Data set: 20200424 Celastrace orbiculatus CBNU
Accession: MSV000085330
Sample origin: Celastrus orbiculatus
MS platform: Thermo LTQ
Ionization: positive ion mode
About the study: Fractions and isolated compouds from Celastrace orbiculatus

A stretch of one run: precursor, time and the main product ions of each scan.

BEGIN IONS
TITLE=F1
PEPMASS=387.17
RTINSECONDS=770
281.09 100
263.14 49
369.29 33
265.16 24
126.94 21
233.08 16
118.85 16
245.04 10
136.99 9
144.92 9
END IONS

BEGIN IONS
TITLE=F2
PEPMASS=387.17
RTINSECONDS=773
281.09 100
263.12 51
369.26 34
126.86 29
265.11 22
118.96 18
233.03 14
245.13 10
144.92 9
203.11 5
END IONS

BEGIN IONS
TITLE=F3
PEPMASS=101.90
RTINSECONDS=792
90.22 100
81.37 98
99.18 13
101.86 4
END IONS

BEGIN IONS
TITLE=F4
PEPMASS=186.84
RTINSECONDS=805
145.86 100
124.79 53
114.88 46
142.90 39
163.77 21
96.71 20
135.84 6
140.87 4
END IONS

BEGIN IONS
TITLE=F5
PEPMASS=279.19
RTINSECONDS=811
261.19 100
123.00 39
237.10 16
243.15 13
219.12 10
201.13 7
187.05 7
215.17 6
151.04 6
133.03 5
END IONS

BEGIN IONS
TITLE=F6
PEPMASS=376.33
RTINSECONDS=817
302.20 100
293.23 78
358.29 29
209.04 20
292.33 12
275.24 7
210.11 4
END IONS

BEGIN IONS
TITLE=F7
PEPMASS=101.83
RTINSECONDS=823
90.34 100
81.29 71
99.11 12
END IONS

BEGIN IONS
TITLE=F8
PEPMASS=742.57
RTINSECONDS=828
675.46 100
657.49 72
449.36 14
639.51 11
689.40 4
461.33 4
END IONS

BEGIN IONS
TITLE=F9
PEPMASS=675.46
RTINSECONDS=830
657.61 100
639.58 32
621.60 14
449.30 12
515.53 8
461.36 6
265.28 5
405.27 5
387.30 4
END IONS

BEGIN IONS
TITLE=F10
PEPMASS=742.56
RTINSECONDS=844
675.50 100
657.48 70
449.38 14
639.59 11
461.41 4
END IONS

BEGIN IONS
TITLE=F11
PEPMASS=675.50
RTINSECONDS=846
657.52 100
639.57 32
449.28 11
621.68 9
461.47 8
515.47 7
265.15 5
405.36 4
END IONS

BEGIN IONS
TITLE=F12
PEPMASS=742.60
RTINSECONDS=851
675.48 100
657.50 69
449.35 15
639.48 11
461.50 4
END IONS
